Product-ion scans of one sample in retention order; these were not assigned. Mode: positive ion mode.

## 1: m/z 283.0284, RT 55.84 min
(265.2575, 100),(247.2446, 58),(266.2977, 31),(248.2760, 21),(198.1968, 4),(135.0528, 4),(184.2058, 4),(212.2315, 4),(226.2267, 4),(128.0653, 4)

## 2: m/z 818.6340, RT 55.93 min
(183.9593, 100),(677.4455, 34),(633.6170, 24),(504.3735, 24),(760.6181, 22),(759.6863, 21),(505.3312, 8),(552.4010, 6),(720.6860, 5),(800.7332, 4)

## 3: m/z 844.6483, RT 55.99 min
(786.6453, 100),(785.5847, 41),(659.7026, 11),(784.6447, 8),(184.0446, 5),(661.7803, 3),(826.7922, 3)

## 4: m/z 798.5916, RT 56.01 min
(183.9689, 100),(755.5676, 57),(739.5432, 23),(657.6002, 10),(675.5934, 6),(412.2299, 6),(613.6071, 4),(184.8494, 3),(754.7669, 3)

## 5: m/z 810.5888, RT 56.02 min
(184.0730, 100),(146.9816, 72),(626.5184, 50),(604.5376, 27),(627.5223, 22),(750.5112, 14),(605.5402, 12),(625.5156, 8),(751.5156, 8),(147.9850, 5)

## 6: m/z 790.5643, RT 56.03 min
(184.0727, 100),(185.0764, 38),(186.0771, 36),(187.0806, 8),(146.9813, 6),(731.4988, 4),(124.9992, 4)

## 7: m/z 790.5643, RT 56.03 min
(605.6257, 100),(184.0089, 61),(731.5705, 56),(185.0170, 24),(186.0433, 18),(747.5158, 7),(649.6178, 7),(187.0264, 4)

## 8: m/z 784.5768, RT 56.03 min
(184.0729, 100),(146.9816, 21),(601.5066, 20),(725.4984, 19),(784.5765, 15),(600.5029, 8),(579.5245, 8),(724.4932, 3)

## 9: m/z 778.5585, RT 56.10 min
(391.2742, 100),(390.2750, 69),(392.2598, 55),(388.2864, 44),(760.6351, 39),(719.5240, 36),(389.2890, 26),(387.2772, 23),(759.9350, 10),(637.5283, 7)

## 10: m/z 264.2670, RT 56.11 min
(246.2041, 100),(82.0792, 68),(245.2408, 66),(247.2824, 46),(81.0122, 39),(135.0829, 37),(121.0995, 28),(123.0868, 27),(221.0736, 25),(204.1807, 16)

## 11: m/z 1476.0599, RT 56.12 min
(760.7673, 100),(786.7214, 76),(716.7583, 73),(732.6542, 61),(690.7170, 53),(744.6539, 44),(1417.3965, 23),(750.5004, 20),(734.8295, 18),(704.7170, 13)

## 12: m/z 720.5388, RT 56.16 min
(184.0728, 100),(579.5239, 29),(185.0764, 14),(578.5203, 4),(186.0773, 3),(577.5172, 3)

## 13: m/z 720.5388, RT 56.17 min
(579.6064, 100),(184.0013, 20),(578.6460, 15),(577.6158, 10),(185.0033, 3)

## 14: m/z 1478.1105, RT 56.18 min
(718.7223, 100),(760.6472, 73),(692.7253, 28),(786.7087, 23),(774.7501, 18),(1419.2321, 17),(732.7389, 16),(744.7017, 15),(800.7565, 10),(761.8219, 8)

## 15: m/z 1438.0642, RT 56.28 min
(578.5210, 100),(577.5172, 75),(579.5242, 45),(265.2524, 5),(95.0848, 4),(266.2538, 3)

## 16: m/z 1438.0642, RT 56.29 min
(578.6100, 100),(577.6108, 65),(719.6184, 62),(579.5906, 47),(720.5925, 38),(718.6327, 35),(717.7213, 5)

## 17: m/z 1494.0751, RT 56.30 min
(760.6365, 100),(734.6555, 86),(733.6942, 32),(761.6798, 26),(732.6820, 25),(774.6562, 19),(762.6931, 16),(748.6884, 12),(776.7679, 10),(943.8268, 9)

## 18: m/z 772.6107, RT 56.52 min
(183.9871, 100),(729.5335, 24),(184.9527, 19),(631.5349, 5),(185.9347, 4),(712.5466, 4)

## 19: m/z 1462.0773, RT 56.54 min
(603.5909, 100),(744.5768, 77),(577.5575, 71),(718.5424, 51),(770.7867, 4),(732.7729, 4)

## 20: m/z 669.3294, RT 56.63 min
(295.2971, 100),(652.2319, 94),(340.0462, 36),(277.2762, 15),(650.5332, 4)

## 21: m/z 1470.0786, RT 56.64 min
(603.5411, 100),(744.5565, 74),(726.6787, 48),(364.3273, 19),(966.7618, 11),(1470.0724, 10),(363.3434, 9),(585.6929, 9),(734.7262, 4),(718.8345, 4)

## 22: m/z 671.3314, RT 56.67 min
(654.3162, 100),(295.2437, 66),(297.2376, 33),(653.6299, 28),(296.2550, 24),(341.9927, 19),(340.9806, 13),(340.0132, 13),(277.3046, 6),(652.5791, 6)

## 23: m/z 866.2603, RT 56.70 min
(817.1378, 100),(355.0329, 58),(357.0298, 37),(831.1833, 35),(356.0399, 29),(505.0958, 17),(431.0466, 12),(445.1495, 12),(579.1274, 12),(371.0898, 12)

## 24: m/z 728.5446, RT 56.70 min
(364.2915, 100),(365.2938, 67),(363.2881, 51),(366.2663, 9),(267.2863, 6),(728.5533, 4),(95.0847, 4),(146.9815, 3),(266.2837, 3)

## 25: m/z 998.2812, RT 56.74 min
(963.3824, 100),(429.1440, 88),(503.1333, 75),(355.1155, 59),(371.1177, 36),(445.2578, 27),(281.0349, 25),(340.9905, 23),(962.7221, 20),(961.8045, 15)

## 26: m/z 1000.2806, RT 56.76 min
(965.3900, 100),(429.1094, 43),(964.6226, 42),(505.1473, 40),(431.1813, 39),(355.0263, 39),(430.1815, 34),(503.1924, 29),(281.0908, 25),(371.1702, 24)

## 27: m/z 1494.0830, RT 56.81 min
(748.6476, 100),(769.5860, 52),(628.5156, 38),(770.6438, 33),(603.6721, 29),(629.6750, 29),(762.5600, 29),(768.6306, 26),(751.6685, 24),(604.6982, 22)

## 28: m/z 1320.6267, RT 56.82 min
(1302.9476, 100),(1117.2231, 64),(1259.1818, 33),(1285.9674, 31),(760.5255, 29),(1101.5463, 25),(719.3776, 21),(1011.0282, 19),(1241.8917, 18),(1051.8970, 17)

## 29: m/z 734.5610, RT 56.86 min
(685.2577, 100),(184.0208, 96),(684.4350, 11),(237.0327, 6),(239.0621, 6),(184.9615, 5),(238.0753, 3)

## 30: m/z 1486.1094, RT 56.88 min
(768.6490, 100),(718.5293, 65),(627.6277, 38),(577.6100, 26),(732.7303, 10),(782.7671, 8),(767.6840, 6),(1426.4379, 4),(341.3616, 3),(1427.3845, 3)

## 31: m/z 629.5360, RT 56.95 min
(342.3411, 100),(341.3349, 70),(343.3332, 34),(270.2357, 6),(269.2166, 5),(203.1715, 3)

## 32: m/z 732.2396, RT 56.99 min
(683.1792, 100),(183.9974, 69),(591.5609, 22),(577.5767, 13),(237.0257, 9),(239.0776, 3)

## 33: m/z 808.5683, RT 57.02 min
(184.0729, 100),(146.9816, 27),(625.5155, 18),(603.5338, 10),(626.5186, 5),(124.9996, 4),(749.5078, 3)

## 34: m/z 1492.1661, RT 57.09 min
(774.7178, 100),(718.6821, 85),(788.7211, 15),(732.7206, 13),(957.7303, 8),(1433.2500, 6),(901.7604, 5)

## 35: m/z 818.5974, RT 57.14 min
(183.9953, 100),(759.6356, 53),(550.4179, 16),(633.6909, 15),(677.6526, 14),(775.6130, 11),(774.6316, 8),(676.6487, 6),(758.6381, 6)

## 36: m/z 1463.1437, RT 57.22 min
(720.6676, 100),(744.6272, 74),(719.8690, 17),(758.6228, 14),(745.6327, 14),(734.6799, 12),(927.6796, 10),(746.6406, 8),(718.6606, 8),(1405.0676, 6)

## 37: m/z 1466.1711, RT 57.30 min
(184.0728, 100),(185.0765, 13),(124.9995, 12),(98.9837, 4),(186.0772, 3)

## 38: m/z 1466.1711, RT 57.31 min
(721.7285, 100),(720.7559, 77),(745.7211, 62),(746.7026, 61),(722.7092, 51),(744.7334, 39),(759.7183, 13),(760.7181, 11),(735.7068, 11),(1407.2010, 10)

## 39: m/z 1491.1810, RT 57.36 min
(746.7402, 100),(745.7649, 76),(747.7132, 71),(744.7692, 56),(759.7398, 12),(760.7325, 12),(758.7304, 10),(761.7297, 9),(1432.2056, 8),(928.7875, 7)

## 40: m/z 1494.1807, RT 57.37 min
(720.6616, 100),(774.6665, 74),(788.6709, 16),(734.7056, 12),(957.7249, 12),(1435.1022, 8),(747.7066, 8),(746.6841, 8),(748.6965, 7),(775.7041, 5)

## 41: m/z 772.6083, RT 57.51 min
(183.9871, 100),(184.9673, 20),(712.5944, 19),(505.3835, 6),(713.5620, 5),(729.5159, 5),(185.9627, 4),(504.4066, 4),(711.6354, 4),(506.3965, 3)

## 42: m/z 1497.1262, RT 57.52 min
(184.0730, 100),(185.0773, 21),(186.0764, 17),(198.0886, 8),(297.7013, 6),(793.1760, 6),(674.0580, 6),(921.9787, 6),(266.2530, 6),(712.4343, 5)

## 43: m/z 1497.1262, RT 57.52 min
(1125.6241, 100),(1124.6852, 69),(1138.5936, 59),(1137.7874, 55),(750.7090, 26),(749.7834, 26),(766.6225, 21),(777.7263, 18),(721.8169, 18),(747.7003, 16)

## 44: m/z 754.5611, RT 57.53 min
(365.2344, 100),(364.2702, 82),(390.3006, 53),(366.2389, 47),(736.5754, 40),(391.2944, 38),(711.5033, 29),(389.2955, 27),(613.5411, 22),(695.5067, 15)

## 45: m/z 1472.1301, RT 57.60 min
(796.6409, 100),(723.6192, 99),(720.6682, 87),(725.4883, 66),(654.7653, 66),(721.7644, 59),(749.7621, 54),(895.7704, 51),(750.6863, 49),(752.6365, 47)

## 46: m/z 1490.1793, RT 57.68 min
(746.6281, 100),(744.6979, 56),(758.6594, 12),(760.6772, 11),(927.6884, 8),(1431.1376, 5),(929.6263, 4),(720.7274, 4)

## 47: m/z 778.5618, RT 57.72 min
(393.3018, 100),(390.3039, 96),(392.3355, 75),(394.2935, 50),(760.6197, 47),(386.3281, 38),(389.3348, 37),(387.3016, 22),(385.3015, 21),(759.6136, 10)

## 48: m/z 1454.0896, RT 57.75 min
(184.0728, 100),(389.3025, 36),(339.2886, 29),(364.2586, 13),(185.0764, 6),(279.2691, 6),(723.8256, 4),(95.0857, 4),(914.0427, 4),(124.9997, 4)

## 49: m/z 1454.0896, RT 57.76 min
(752.6265, 100),(702.6053, 32),(364.2895, 29),(389.3357, 16),(974.8093, 14),(924.8567, 13),(611.6271, 10),(751.6736, 6),(561.6179, 6),(734.5969, 4)

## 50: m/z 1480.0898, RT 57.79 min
(746.7097, 100),(734.6721, 57),(720.7071, 47),(760.7406, 38),(747.7314, 34),(748.7440, 26),(733.7230, 24),(776.8777, 13),(732.7063, 9),(777.7584, 7)

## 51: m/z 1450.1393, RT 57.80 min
(747.7355, 100),(748.7111, 74),(746.7537, 65)

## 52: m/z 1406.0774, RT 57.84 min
(703.6650, 100),(702.6932, 68),(704.6593, 54),(364.2956, 45),(925.9426, 26),(926.9062, 25),(365.3116, 22),(339.3445, 16),(562.6259, 14),(340.3392, 11)

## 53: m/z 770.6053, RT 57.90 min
(629.6193, 100),(184.0017, 34),(710.5914, 28),(711.5627, 10)

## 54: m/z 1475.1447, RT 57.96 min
(773.6617, 100),(771.7004, 83),(772.7695, 65),(629.6970, 42),(994.8280, 38),(995.9011, 37),(630.7396, 36),(746.8740, 33),(955.9269, 22),(1136.8453, 17)

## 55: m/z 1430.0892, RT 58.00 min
(729.5912, 100),(728.5697, 97),(702.5998, 62),(951.8265, 55),(703.5713, 53),(390.2623, 50),(364.2290, 27),(339.2640, 24),(950.9113, 21),(391.2858, 19)

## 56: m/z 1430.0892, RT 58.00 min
(728.5710, 100),(702.5786, 59),(950.8282, 42),(390.2961, 34),(364.2610, 18),(339.3068, 17),(587.5976, 13),(561.5715, 9),(710.6217, 5),(684.6907, 3)

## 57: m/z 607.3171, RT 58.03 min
(607.3201, 100),(280.1170, 52),(279.1136, 50),(281.1194, 18),(298.1277, 10),(223.0514, 10),(297.1241, 9),(336.1799, 7),(224.0546, 7),(494.1927, 7)

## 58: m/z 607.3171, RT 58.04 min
(279.1234, 100),(280.1310, 94),(494.2841, 67),(550.3553, 65),(551.3331, 56),(495.2762, 39),(336.2243, 39),(297.1333, 35),(298.1493, 32),(241.0622, 32)

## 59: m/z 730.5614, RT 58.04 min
(340.2920, 100),(341.2946, 62),(339.2885, 58),(184.0728, 55),(391.2795, 15),(392.2809, 10),(390.2760, 6),(293.3018, 5),(266.2834, 5),(730.5569, 5)

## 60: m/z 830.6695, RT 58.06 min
(771.5333, 100),(631.6043, 96),(645.5873, 73),(184.0244, 36),(772.6763, 29),(812.7797, 18),(787.4868, 12),(689.5911, 7),(773.6211, 7),(803.3666, 6)

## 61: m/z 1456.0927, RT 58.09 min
(728.5702, 100),(390.2938, 36),(976.7961, 30),(754.6317, 21),(587.6113, 15),(613.6350, 13),(339.2856, 10),(753.7084, 9),(752.6816, 7),(710.6263, 5)

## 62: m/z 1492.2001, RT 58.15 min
(746.7178, 100),(747.6583, 95),(761.7021, 16),(760.7283, 16),(929.7245, 8),(1434.2585, 8),(930.7258, 8),(772.6562, 7),(773.7185, 7),(720.6457, 5)

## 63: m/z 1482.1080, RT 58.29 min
(720.6789, 100),(762.6191, 95),(734.7981, 21),(747.8154, 19),(748.7738, 17),(776.8257, 12),(1423.2078, 12),(763.7360, 11),(719.8363, 10),(735.7789, 10)

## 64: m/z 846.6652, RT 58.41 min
(788.7349, 100),(787.6828, 70),(184.0455, 32),(661.8105, 21),(705.8537, 13),(786.7610, 10),(828.8312, 3)

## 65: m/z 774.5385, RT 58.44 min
(731.5774, 100),(183.9760, 56),(633.5995, 17),(184.9827, 11),(414.2957, 8),(651.5884, 8),(481.2758, 4)

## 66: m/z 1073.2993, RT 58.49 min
(1039.3334, 100),(355.0854, 49),(1038.7234, 38),(429.1416, 28),(356.1599, 26),(505.2213, 23),(503.2147, 21),(430.1729, 21),(281.1201, 19),(357.1002, 19)

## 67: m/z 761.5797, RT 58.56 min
(184.0729, 100),(294.3149, 23),(185.0765, 13),(295.3183, 7)

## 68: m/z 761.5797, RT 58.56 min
(184.0022, 100),(294.2967, 42),(295.3040, 11),(184.9761, 9),(296.3209, 5)

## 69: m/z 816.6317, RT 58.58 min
(183.9661, 100),(184.9696, 23),(757.5568, 11),(773.5369, 11),(185.9795, 9)

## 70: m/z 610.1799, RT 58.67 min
(355.0694, 100),(221.0843, 34),(281.0510, 23),(285.0095, 17),(400.9841, 17),(266.9989, 15),(149.0448, 12),(299.0613, 10),(415.0365, 10),(147.0656, 7)

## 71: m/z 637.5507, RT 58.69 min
(307.2827, 100),(619.6373, 28),(637.5446, 23),(581.3009, 21),(305.2541, 8),(311.1861, 6),(289.3343, 5),(313.3251, 4),(201.1247, 3)

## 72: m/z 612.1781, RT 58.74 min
(357.0667, 100),(355.0689, 66),(356.0696, 45),(221.0838, 41),(281.0502, 21),(402.9812, 20),(149.0445, 17),(285.0089, 16),(266.9982, 16),(283.0472, 15)

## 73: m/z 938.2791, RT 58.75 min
(355.0688, 100),(237.0787, 64),(341.0170, 55),(281.0501, 37),(359.0276, 26),(285.0084, 22),(266.9989, 22),(299.0604, 18),(149.0446, 14),(429.0868, 9)

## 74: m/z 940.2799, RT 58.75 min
(355.0688, 100),(237.0789, 88),(357.0664, 54),(356.0701, 52),(341.0168, 51),(281.0499, 40),(359.0275, 31),(343.0137, 30),(285.0091, 26),(238.0790, 25)

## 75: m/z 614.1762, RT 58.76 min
(357.0670, 100),(359.0646, 55),(358.0675, 46),(223.0804, 30),(221.0840, 30),(356.0700, 29),(283.0477, 26),(355.0694, 24),(287.0063, 24),(149.0446, 22)

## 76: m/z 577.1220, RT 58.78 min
(221.0838, 100),(400.9835, 71),(281.0504, 60),(355.0688, 60),(149.0445, 46),(299.0609, 30),(147.0654, 30),(415.0356, 24),(285.0088, 23),(239.0942, 23)

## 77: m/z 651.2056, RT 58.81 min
(633.6398, 100),(632.7197, 95),(341.2842, 28),(595.4317, 20),(594.3691, 16),(354.9863, 13),(429.1716, 13),(634.4898, 13),(591.5776, 12),(283.2196, 11)

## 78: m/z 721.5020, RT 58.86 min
(184.0044, 100),(184.9756, 21),(581.6448, 7),(580.5615, 6),(185.9495, 4),(663.6791, 3),(597.6107, 3),(705.5778, 3)

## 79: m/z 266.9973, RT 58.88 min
(266.9986, 100),(224.9785, 3),(250.9670, 2),(223.9781, 1),(251.9744, 1)

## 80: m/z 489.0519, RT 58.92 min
(400.9832, 100),(418.9937, 20),(149.0445, 17),(147.0653, 10)

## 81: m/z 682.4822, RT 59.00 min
(665.5060, 100),(664.6168, 73),(311.2505, 37),(297.2364, 30),(594.9263, 20),(283.3513, 19),(536.5616, 17),(584.6667, 17),(622.4618, 17),(626.5252, 15)

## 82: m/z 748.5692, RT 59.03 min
(607.6121, 100),(606.6583, 13),(183.9912, 11),(605.6344, 9)

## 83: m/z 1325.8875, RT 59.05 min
(663.4575, 100),(664.4789, 94),(607.4163, 35),(495.2733, 30),(551.3433, 27),(608.4109, 26),(552.3438, 19),(496.3403, 16),(439.2022, 9)

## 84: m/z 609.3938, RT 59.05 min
(355.0689, 100),(221.0839, 24),(281.0501, 14),(497.2707, 13),(415.0354, 11),(400.9832, 10),(149.0446, 9),(553.3337, 8),(299.0606, 7),(496.2682, 7)

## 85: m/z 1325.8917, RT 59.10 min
(663.4987, 100),(607.4370, 34),(495.2860, 27),(551.3539, 26),(439.2296, 7)

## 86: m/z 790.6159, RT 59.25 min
(183.9677, 100),(184.9527, 20),(185.9695, 4),(406.3150, 4)

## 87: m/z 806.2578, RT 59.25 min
(237.0789, 100),(239.0754, 28),(238.0793, 27),(311.0973, 6),(163.0603, 3)

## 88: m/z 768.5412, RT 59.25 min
(605.5494, 100),(627.5308, 95),(164.0081, 92),(120.9658, 54),(184.0729, 39),(709.5128, 19),(146.9815, 16),(725.5074, 16),(563.5383, 13),(441.2372, 10)

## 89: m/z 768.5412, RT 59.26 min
(725.5671, 100),(627.6356, 78),(709.5909, 57),(407.3469, 8),(406.3669, 6),(645.6605, 6),(588.6573, 5),(708.6664, 5),(163.9480, 5),(605.6740, 4)

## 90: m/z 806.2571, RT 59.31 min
(237.0787, 100),(239.0752, 67),(238.0791, 51),(184.0727, 23),(240.0768, 15),(313.0946, 6),(241.0715, 6),(146.9814, 5),(163.0604, 4),(311.0970, 4)

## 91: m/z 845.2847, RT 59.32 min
(785.5883, 100),(786.5580, 53),(660.6404, 24),(659.6911, 11),(784.9529, 5),(801.5192, 4),(661.5773, 3)

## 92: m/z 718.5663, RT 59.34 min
(379.3116, 100),(378.3322, 77),(184.0284, 61),(380.3000, 45),(577.6097, 44),(340.3420, 28),(700.6408, 28),(393.3323, 26),(392.3275, 20),(339.3302, 19)

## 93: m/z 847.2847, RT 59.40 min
(706.6917, 100),(787.6847, 21),(662.7622, 18),(705.7975, 17),(829.7147, 11),(184.0618, 10),(788.7546, 6),(789.7424, 6),(786.9841, 5)

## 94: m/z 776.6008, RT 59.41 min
(184.0728, 100),(164.0080, 24),(120.9657, 19),(733.5121, 16),(635.5356, 13),(465.2360, 9),(307.2989, 9),(613.5525, 5),(414.2722, 5),(95.0852, 3)

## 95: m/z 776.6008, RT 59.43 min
(733.6021, 100),(184.0275, 21),(635.6638, 15),(392.3438, 14),(591.6633, 11),(414.3197, 10),(653.6525, 7),(732.8859, 7),(385.3304, 6),(734.2302, 4)

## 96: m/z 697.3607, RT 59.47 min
(323.3333, 100),(680.2908, 57),(340.0149, 29),(305.3120, 19),(678.9092, 4)

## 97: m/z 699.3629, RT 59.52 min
(682.3416, 100),(323.2828, 99),(324.3056, 57),(325.2940, 52),(681.3583, 44),(342.0675, 30),(340.0526, 24),(280.3458, 19),(305.2716, 19),(341.0252, 13)

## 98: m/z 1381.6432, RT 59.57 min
(1015.9802, 100),(814.7184, 75),(754.6746, 55),(815.7310, 38),(1178.8707, 31),(1024.7745, 31),(723.6836, 28),(1364.2732, 27),(1321.4083, 27),(886.7874, 23)

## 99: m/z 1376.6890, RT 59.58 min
(994.1516, 100),(1341.1736, 90),(1009.9437, 72),(1209.3516, 65),(1015.8992, 60),(684.5337, 56),(1119.6112, 56),(1359.2223, 53),(825.0420, 53),(1357.4716, 51)

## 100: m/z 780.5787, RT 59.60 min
(393.3066, 100),(639.5991, 97),(392.3250, 80),(418.3174, 76),(394.3039, 41),(762.6275, 39),(388.3171, 36),(721.5463, 31),(390.2963, 23),(387.3015, 21)

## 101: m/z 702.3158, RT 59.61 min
(339.2885, 100),(702.3194, 38),(364.2599, 13),(266.2837, 7),(311.2559, 4),(313.2756, 3)

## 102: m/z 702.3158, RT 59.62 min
(364.2956, 100),(339.3326, 27),(684.5800, 15),(390.3621, 5),(392.3485, 4)

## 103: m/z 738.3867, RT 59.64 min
(695.6075, 100),(378.3425, 13),(295.3274, 11),(294.3262, 11),(400.4143, 6),(597.5844, 4),(720.7513, 4),(679.5682, 4),(615.6239, 4),(640.6409, 3)

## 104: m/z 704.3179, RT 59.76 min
(184.0728, 100),(704.3220, 69),(340.2930, 6),(339.2852, 5),(185.0775, 4),(439.1997, 4),(477.9773, 4),(185.0039, 3),(306.3817, 3),(542.0491, 3)

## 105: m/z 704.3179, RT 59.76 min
(563.5870, 100),(365.2864, 84),(184.0142, 74),(364.2711, 72),(366.2686, 48),(686.6643, 41),(340.3467, 25),(392.3862, 24),(685.5644, 24),(339.3499, 21)

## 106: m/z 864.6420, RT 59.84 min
(184.0057, 100),(805.6006, 34),(782.6826, 29),(679.6445, 23),(804.5850, 14),(681.7131, 6),(777.6656, 4),(680.6731, 3),(846.6627, 3)

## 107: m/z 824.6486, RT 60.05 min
(765.5915, 100),(183.9795, 90),(824.6447, 81),(683.6487, 79),(641.6041, 19),(682.6893, 10),(764.9251, 8),(184.9529, 5),(681.6600, 5),(639.6439, 4)

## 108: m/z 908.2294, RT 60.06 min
(355.0690, 100),(341.0170, 39),(281.0506, 39),(285.0090, 22),(223.0634, 19),(359.0276, 18),(299.0609, 18),(266.9985, 18),(429.0878, 12),(225.0424, 8)

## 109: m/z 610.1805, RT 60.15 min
(355.0689, 100),(221.0840, 31),(281.0504, 22),(285.0090, 17),(400.9835, 15),(266.9984, 15),(149.0446, 12),(415.0358, 10),(299.0607, 10),(239.0944, 7)

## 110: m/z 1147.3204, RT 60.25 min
(1130.0527, 100),(1113.1071, 87),(1131.1199, 64),(1103.9912, 51),(1108.1691, 33),(430.1893, 31),(986.8080, 28),(1088.9547, 27),(864.5737, 24),(908.4016, 23)

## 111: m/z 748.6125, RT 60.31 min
(184.0081, 100),(184.9869, 18),(607.6580, 16),(364.2647, 9),(185.9987, 7),(385.3137, 4)

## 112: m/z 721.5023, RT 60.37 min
(183.9791, 100),(184.9906, 9),(580.6390, 5),(703.6955, 4)

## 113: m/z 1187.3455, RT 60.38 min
(1131.9761, 100),(800.9895, 85),(913.7050, 75),(720.0016, 70),(1171.0110, 67),(1144.2230, 59),(1007.4697, 50),(1094.2198, 49),(768.6913, 49),(1128.2339, 44)

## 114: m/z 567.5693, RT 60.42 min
(310.3740, 100),(282.3464, 88),(328.3625, 31),(548.6193, 28),(311.3193, 26),(300.3656, 24),(283.3160, 21),(327.3895, 21),(549.5982, 6),(329.3712, 4)

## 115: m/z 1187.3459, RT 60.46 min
(1169.9363, 100),(613.3704, 55),(1169.2415, 38),(813.2189, 32),(678.0823, 27),(1098.9229, 24),(1125.7539, 24),(794.7018, 24),(481.3631, 23),(953.8940, 22)

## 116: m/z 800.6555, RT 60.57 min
(183.9861, 100),(659.6491, 30),(185.0070, 21),(757.6205, 10),(800.6656, 9),(782.7714, 7),(186.0759, 5),(740.6957, 5),(658.6250, 4)

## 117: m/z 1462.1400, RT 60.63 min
(731.5866, 100),(732.6854, 84),(730.6336, 76),(982.9479, 34),(392.3032, 29),(953.8813, 29),(981.2882, 26),(981.9862, 16),(591.5529, 11),(589.7017, 9)

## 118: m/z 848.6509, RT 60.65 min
(848.6558, 100),(184.0729, 91),(124.9996, 3)

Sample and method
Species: Homo sapiens
Instrument: LTQ Orbitrap Velos
Preparation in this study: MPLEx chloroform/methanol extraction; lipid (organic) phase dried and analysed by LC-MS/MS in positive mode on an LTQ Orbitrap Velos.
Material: Calu-3 2B4 cells
Treatment: MERS-CoV delta35 mutant infection
Time: 3 hours
Method: lipidomics, positive mode
Title: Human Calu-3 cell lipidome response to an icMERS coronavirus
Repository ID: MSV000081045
